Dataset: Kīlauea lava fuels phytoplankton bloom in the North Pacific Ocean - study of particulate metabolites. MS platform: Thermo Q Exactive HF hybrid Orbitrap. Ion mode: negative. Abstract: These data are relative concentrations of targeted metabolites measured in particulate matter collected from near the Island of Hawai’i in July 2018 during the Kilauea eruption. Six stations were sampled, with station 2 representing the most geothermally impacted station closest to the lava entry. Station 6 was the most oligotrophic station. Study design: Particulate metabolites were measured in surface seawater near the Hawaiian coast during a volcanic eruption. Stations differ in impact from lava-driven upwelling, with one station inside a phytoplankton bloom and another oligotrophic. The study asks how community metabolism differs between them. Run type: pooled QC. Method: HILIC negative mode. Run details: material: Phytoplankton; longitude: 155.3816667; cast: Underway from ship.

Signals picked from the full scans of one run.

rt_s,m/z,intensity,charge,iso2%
488,106.0400,1.5e6,-,-
488,107.0353,6.3e5,-,-
491,61.1146,3.9e5,-,-
492,61.9871,3.1e6,-,-
496,170.9963,7.5e5,-,-
496,60.9829,6.4e5,-,-
498,172.9574,2.1e6,-,-
498,61.1147,4.0e5,-,-
503,150.0414,2.3e6,1,-
503,106.0400,8.9e5,-,-
503,107.0353,4.7e5,-,-
504,154.9466,1.4e6,-,-
504,60.9817,3.8e5,-,-
506,90.9702,8.8e5,-,-
509,60.9831,5.2e5,-,-
510,139.0157,4.3e5,-,-
515,106.0400,3.6e6,-,-
515,303.6816,1.7e6,-,-
515,107.0353,1.3e6,-,-
515,83.0240,6.8e5,-,-
515,109.0397,6.1e5,-,-
515,132.0558,6.0e5,-,-
515,91.0290,5.0e5,-,-
516,296.6873,2.0e6,-,-
516,61.1146,4.2e5,-,-
518,305.6797,9.1e5,-,-
518,299.6856,4.4e5,-,-
519,61.0169,4.1e5,-,-
521,392.8200,1.1e6,-,-
521,167.8509,7.5e5,-,-
524,61.1147,4.1e5,-,-
524,60.8695,4.1e5,-,-
528,375.6054,2.5e6,-,-
528,373.6075,1.6e6,-,-
528,298.6867,8.7e5,-,-
528,391.6673,7.2e5,-,-
528,389.6694,7.0e5,-,-
528,300.6838,4.4e5,-,-
529,106.0400,9.5e5,-,-
530,160.8423,1.5e6,-,-
531,179.8437,3.9e5,-,-
533,224.7628,1.1e6,-,-
533,60.9830,7.1e5,-,-
534,278.7165,7.3e5,-,-
535,61.1146,3.7e5,-,-
537,80.9157,8.4e7,-,-
537,78.9177,6.9e7,-,-
537,264.7369,1.3e7,1,39
537,262.7389,1.3e7,-,-
537,142.9164,4.7e6,-,-
537,140.9184,4.3e6,-,-
537,260.7410,4.3e6,1,-
537,222.7648,1.7e6,-,-
537,220.7667,7.1e5,-,-
541,180.8416,3.2e6,-,-
541,178.8436,3.0e6,-,-
541,268.7324,5.6e5,-,-
541,181.8417,4.1e5,-,-
541,221.8957,4.0e5,-,-
542,254.8823,1.6e6,-,-
542,263.7398,1.6e6,-,-
542,252.8844,1.6e6,-,-
542,158.8444,8.0e5,-,-
542,280.7145,7.4e5,-,-
543,60.8695,4.1e5,-,-
544,162.8403,7.5e5,-,-
546,61.0170,4.1e5,-,-
547,390.8220,8.5e5,-,-
547,391.6672,3.7e5,-,-
548,114.9352,4.8e5,-,-
549,169.8490,9.5e5,-,-
549,394.8180,3.7e5,-,-
552,184.8225,1.3e6,-,-
552,93.0335,4.0e5,-,-
553,182.8245,2.6e6,-,-
553,180.8265,1.4e6,-,-
556,61.0011,4.6e5,-,-
557,337.9066,1.4e6,-,-
558,339.9046,6.4e5,-,-
558,165.0187,3.6e5,-,-
559,90.9702,1.1e6,-,-
561,74.9926,8.6e5,-,-
561,114.9352,5.0e5,-,-
561,154.9466,4.1e5,-,-
561,61.1146,4.0e5,-,-
561,60.8695,4.0e5,-,-
563,116.9275,8.9e5,-,-
563,123.9011,8.0e5,-,-
563,172.9574,7.1e5,-,-
563,194.9055,5.3e5,-,-
566,90.9702,1.2e6,-,-
567,346.8723,8.9e5,-,-
567,348.8701,6.1e5,-,-
569,169.8333,9.1e5,-,-
572,171.8309,4.6e5,-,-
573,167.8361,7.4e5,-,-
573,289.0701,5.8e5,-,-
576,132.8669,2.7e6,-,-
576,215.0327,2.1e6,1,34
576,60.9831,4.6e5,-,-
576,61.1147,4.2e5,-,-
577,134.8937,3.0e6,-,-
578,155.9104,1.7e6,1,78
578,197.8077,1.7e6,-,-
578,195.8107,1.4e6,-,-
578,199.8048,9.2e5,-,-
578,160.8413,5.1e5,-,-
578,162.8384,4.8e5,-,-
579,132.8669,2.9e6,-,-
579,129.8920,2.0e6,-,-
579,60.8695,3.7e5,-,-
580,96.9687,1.1e6,-,-
580,136.8907,1.0e6,-,-
583,209.9340,4.1e5,-,-
584,166.0364,5.9e5,1,-
585,106.0400,5.0e5,-,-
586,208.9344,3.6e6,-,-
587,210.9315,1.5e6,-,-
587,330.9194,4.1e5,1,51
588,144.8689,1.2e6,-,-
588,312.9089,4.5e5,1,51
589,197.8077,2.0e7,-,-
589,195.8107,1.7e7,-,-
589,160.8414,1.3e7,-,-
589,162.8384,1.2e7,-,-
589,199.8047,9.9e6,-,-
589,129.8920,3.3e6,-,-
589,164.8389,1.3e6,-,-
589,174.8387,8.3e5,-,-
589,166.8350,7.0e5,-,-
589,172.8411,4.9e5,-,-
589,138.8745,3.7e5,-,-
590,94.9240,8.8e5,-,-
591,131.8891,3.4e6,-,-
592,172.9574,5.3e5,-,-
593,212.9399,1.0e6,-,-
593,94.9239,9.5e5,-,-
593,214.9369,8.5e5,1,-
594,155.0012,2.5e6,-,-
595,197.8076,7.1e7,-,-
595,160.8414,5.9e7,-,-
595,195.8106,5.7e7,-,-
595,162.8387,5.6e7,-,-
595,80.9157,7.4e6,-,-
595,78.9177,6.8e6,-,-
595,132.8670,6.1e6,-,-
595,134.8642,5.0e6,-,-
595,286.9124,3.1e6,-,-
595,232.9247,3.0e6,-,-
595,166.8349,2.9e6,-,-
595,61.9871,2.1e6,-,-
595,136.8622,1.7e6,-,-
595,288.9094,1.3e6,-,-
595,246.0574,1.2e6,-,-
595,168.8314,1.2e6,-,-
595,174.8387,9.0e5,-,-
595,364.8897,7.7e5,1,50
595,172.8411,6.5e5,-,-
595,138.8744,5.8e5,-,-
595,346.8718,5.2e5,-,-
595,248.0544,5.1e5,-,-
595,176.8360,5.0e5,-,-
595,136.8766,4.8e5,-,-
595,292.8919,4.7e5,-,-
595,310.9026,4.3e5,1,-
595,287.9120,4.3e5,-,-
595,348.8699,4.1e5,-,-
595,177.8593,4.0e5,-,-
595,180.8590,3.9e5,-,-
596,98.9657,8.6e5,-,-
597,106.0400,5.5e5,-,-
598,129.8920,4.0e6,-,-
598,133.8861,1.4e6,-,-
599,244.0828,1.5e7,1,1
599,150.0552,7.5e5,1,-
599,338.0061,5.1e5,1,94
605,133.8861,1.4e6,-,-
607,94.9240,8.8e5,-,-
608,92.9269,1.3e6,-,-
608,106.0400,6.2e5,-,-
610,197.8076,4.2e6,-,-
610,195.8105,3.3e6,-,-
610,160.8413,2.5e6,-,-
610,162.8384,2.3e6,-,-
610,199.8047,1.9e6,-,-
612,196.0646,4.6e5,-,-
613,181.0712,3.7e5,-,-
614,289.0700,1.4e6,1,34
614,217.0483,2.5e6,1,33
619,132.8670,1.7e6,-,-
623,106.0400,6.3e5,-,-
623,126.9026,5.1e5,-,-
632,167.0204,7.7e6,1,1
632,78.9177,4.9e5,-,-
633,154.0172,1.3e6,1,-
637,135.0289,7.5e5,1,-
639,245.0434,1.5e6,1,2
642,203.0559,6.8e5,1,-
643,142.9720,4.8e5,-,-
643,140.9750,4.7e5,-,-
